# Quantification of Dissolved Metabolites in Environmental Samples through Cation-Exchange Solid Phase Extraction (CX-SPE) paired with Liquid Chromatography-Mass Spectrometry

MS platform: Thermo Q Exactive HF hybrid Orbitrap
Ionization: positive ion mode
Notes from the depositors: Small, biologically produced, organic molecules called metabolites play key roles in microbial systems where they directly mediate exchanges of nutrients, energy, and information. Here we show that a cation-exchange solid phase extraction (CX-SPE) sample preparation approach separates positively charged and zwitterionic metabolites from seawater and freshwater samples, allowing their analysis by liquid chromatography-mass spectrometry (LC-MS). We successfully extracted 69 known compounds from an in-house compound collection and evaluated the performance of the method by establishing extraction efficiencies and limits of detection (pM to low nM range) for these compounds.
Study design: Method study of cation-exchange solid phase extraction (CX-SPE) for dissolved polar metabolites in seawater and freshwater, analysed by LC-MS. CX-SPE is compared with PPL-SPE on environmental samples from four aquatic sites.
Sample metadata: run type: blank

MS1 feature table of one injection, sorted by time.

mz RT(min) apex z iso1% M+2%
134.081 9.34 1.7e4 - - -
183.040 9.36 3.4e4 - - -
252.025 9.36 3.1e4 - - -
722.510 9.36 2.8e4 - - -
166.014 9.36 2.7e4 - - -
112.062 9.36 2.6e4 - - -
179.065 9.36 2.5e4 - - -
411.261 9.36 2.4e4 - - -
226.211 9.36 2.1e4 - - -
316.188 9.36 2.1e4 - - -
540.231 9.36 2.0e4 - - -
140.071 9.36 1.8e4 - - -
220.134 9.36 1.7e4 - - -
205.097 9.36 1.6e4 - - -
107.050 9.37 1.1e5 - - -
467.147 9.37 7.6e4 - - -
429.199 9.37 4.2e4 - - -
296.053 9.37 3.3e4 - - -
317.171 9.37 3.2e4 - - -
579.688 9.37 2.7e4 - - -
218.936 9.37 2.5e4 - - -
362.023 9.37 2.4e4 - - -
279.159 9.37 2.3e4 - - -
230.150 9.37 2.3e4 - - -
289.176 9.37 2.3e4 - - -
448.194 9.37 2.1e4 - - -
407.050 9.37 2.1e4 - - -
226.108 9.37 2.0e4 - - -
224.100 9.37 1.9e4 - - -
580.687 9.37 1.6e4 - - -
176.071 9.39 4.0e4 - - -
294.952 9.39 2.5e4 - - -
227.701 9.39 2.2e4 - - -
136.076 9.39 1.9e4 - - -
403.234 9.39 1.7e4 - - -
135.044 9.40 1.2e5 - - -
336.148 9.42 2.2e4 - - -
61.042 9.42 1.9e4 - - -
213.094 9.44 1.5e5 - - -
474.145 9.44 7.5e4 - - -
106.053 9.44 5.8e4 - - -
368.601 9.44 4.0e4 2 64 -
215.037 9.44 3.2e4 - - -
466.991 9.44 2.2e4 - - -
369.599 9.44 2.0e4 - - -
164.107 9.44 1.8e4 - - -
155.087 9.45 9.9e4 - - -
105.045 9.45 8.7e4 - - -
561.082 9.45 5.3e4 - - -
351.992 9.45 4.2e4 - - -
398.578 9.45 2.3e4 - - -
229.199 9.45 2.2e4 - - -
714.212 9.45 1.8e4 - - -
82.946 9.47 4.0e4 - - -
69.071 9.47 3.1e4 - - -
532.721 9.47 3.0e4 - - -
67.030 9.47 1.9e4 - - -
98.985 9.47 1.8e4 - - -
409.950 9.47 1.8e4 - - -
164.118 9.48 2.5e4 - - -
105.111 9.50 9.2e4 - - -
158.154 9.50 7.9e4 - - -
349.994 9.50 5.3e4 - - -
563.079 9.50 3.8e4 - - -
474.646 9.50 3.1e4 - - -
397.580 9.50 2.8e4 - - -
416.216 9.50 2.5e4 - - -
353.207 9.50 2.4e4 - - -
246.183 9.50 2.3e4 - - -
261.121 9.50 2.0e4 - - -
136.022 9.51 5.3e4 - - -
175.108 9.51 2.6e4 - - -
106.053 9.53 5.5e4 - - -
267.168 9.53 2.9e4 - - -
153.102 9.55 3.4e4 - - -
102.075 9.55 3.0e4 - - -
74.080 9.55 2.9e4 - - -
420.121 9.55 2.5e4 - - -
158.081 9.55 2.3e4 - - -
185.140 9.55 2.0e4 - - -
315.195 9.55 1.9e4 - - -
149.082 9.56 6.2e4 - - -
617.691 9.56 3.0e4 - - -
541.127 9.56 2.5e4 - - -
200.103 9.56 2.4e4 - - -
170.118 9.56 2.1e4 - - -
122.060 9.56 2.1e4 - - -
105.045 9.58 9.5e4 - - -
148.926 9.58 7.1e4 - - -
158.093 9.58 5.7e4 - - -
202.108 9.58 5.6e4 - - -
227.175 9.58 3.2e4 - - -
216.124 9.58 3.1e4 - - -
298.177 9.58 2.4e4 - - -
162.113 9.58 2.1e4 - - -
173.071 9.58 2.0e4 - - -
272.152 9.58 1.8e4 - - -
113.060 9.58 1.5e4 - - -
213.094 9.59 1.5e5 - - -
156.954 9.59 1.0e5 - - -
406.604 9.59 6.0e4 - - -
106.053 9.59 5.5e4 - - -
115.051 9.59 5.3e4 - - -
502.007 9.59 4.5e4 - - -
473.586 9.59 4.2e4 - - -
183.048 9.59 4.0e4 - - -
426.001 9.59 3.5e4 - - -
412.141 9.59 3.2e4 - - -
469.705 9.59 3.2e4 - - -
151.050 9.59 2.1e4 - - -
512.148 9.61 5.3e4 - - -
290.919 9.61 4.1e4 - - -
713.095 9.61 3.2e4 - - -
292.015 9.61 2.4e4 - - -
192.102 9.61 2.2e4 - - -
230.150 9.61 2.1e4 - - -
112.095 9.62 5.4e4 - - -
162.103 9.62 2.9e4 - - -
435.583 9.62 2.7e4 - - -
68.050 9.62 2.3e4 - - -
191.129 9.62 2.1e4 - - -
130.061 9.62 1.9e4 - - -
127.062 9.62 1.8e4 - - -
134.071 9.64 3.3e4 - - -
189.020 9.64 2.9e4 - - -
164.082 9.64 2.7e4 - - -
98.061 9.64 2.6e4 - - -
127.050 9.64 2.6e4 - - -
275.278 9.64 2.3e4 - - -
187.098 9.64 2.3e4 - - -
96.058 9.64 1.9e4 - - -
176.140 9.64 1.8e4 - - -
217.107 9.64 1.8e4 - - -
138.055 9.66 2.2e4 - - -
131.163 9.66 2.1e4 - - -
105.045 9.67 9.8e4 - - -
257.151 9.67 6.0e4 - - -
133.063 9.67 2.8e4 - - -
121.076 9.67 2.5e4 - - -
397.398 9.67 2.2e4 - - -
93.035 9.67 2.0e4 - - -
561.209 9.67 1.8e4 - - -
202.180 9.67 1.7e4 - - -
198.149 9.69 2.2e4 - - -
153.066 9.69 2.2e4 - - -
241.082 9.69 2.0e4 - - -
550.709 9.70 3.5e4 - - -
210.059 9.70 1.9e4 - - -
165.066 9.72 6.3e4 - - -
239.149 9.72 2.9e4 - - -
235.100 9.72 2.6e4 - - -
336.326 9.72 2.3e4 - - -
266.173 9.72 2.2e4 - - -
188.093 9.72 2.0e4 - - -
180.088 9.72 1.8e4 - - -
136.076 9.72 1.7e4 - - -
229.199 9.72 1.6e4 - - -
492.238 9.72 1.6e4 - - -
243.135 9.73 2.2e4 - - -
121.029 9.73 2.0e4 - - -
251.055 9.75 7.1e4 - - -
504.124 9.75 3.0e4 - - -
315.158 9.75 2.4e4 - - -
142.123 9.75 2.3e4 - - -
252.138 9.75 2.1e4 - - -
173.082 9.75 1.8e4 - - -
252.049 9.77 8.3e4 - - -
350.612 9.77 2.5e4 - - -
456.156 9.77 2.4e4 - - -
281.150 9.77 2.2e4 - - -
195.124 9.78 3.7e4 - - -
284.161 9.78 3.5e4 - - -
722.510 9.78 2.3e4 - - -
180.102 9.78 2.1e4 - - -
89.072 9.80 9.2e4 - - -
137.071 9.80 2.4e4 - - -
127.106 9.80 2.4e4 - - -
185.140 9.80 2.4e4 - - -
213.094 9.81 1.5e5 - - -
136.087 9.81 1.5e5 - - -
137.082 9.81 1.5e5 - - -
151.098 9.81 1.4e5 - - -
122.072 9.81 1.4e5 - - -
127.087 9.81 1.4e5 - - -
126.066 9.81 1.2e5 - - -
169.109 9.81 1.2e5 - - -
150.103 9.81 1.1e5 - - -
142.098 9.81 1.1e5 - - -
138.103 9.81 1.1e5 - - -
131.082 9.81 1.1e5 - - -
168.113 9.81 9.5e4 - - -
153.114 9.81 9.5e4 - - -
117.066 9.81 9.4e4 - - -
128.118 9.81 9.2e4 - - -
226.122 9.81 8.7e4 - - -
167.093 9.81 8.7e4 - - -
139.098 9.81 8.5e4 - - -
145.097 9.81 8.4e4 - - -
123.067 9.81 8.2e4 - - -
100.087 9.81 8.2e4 - - -
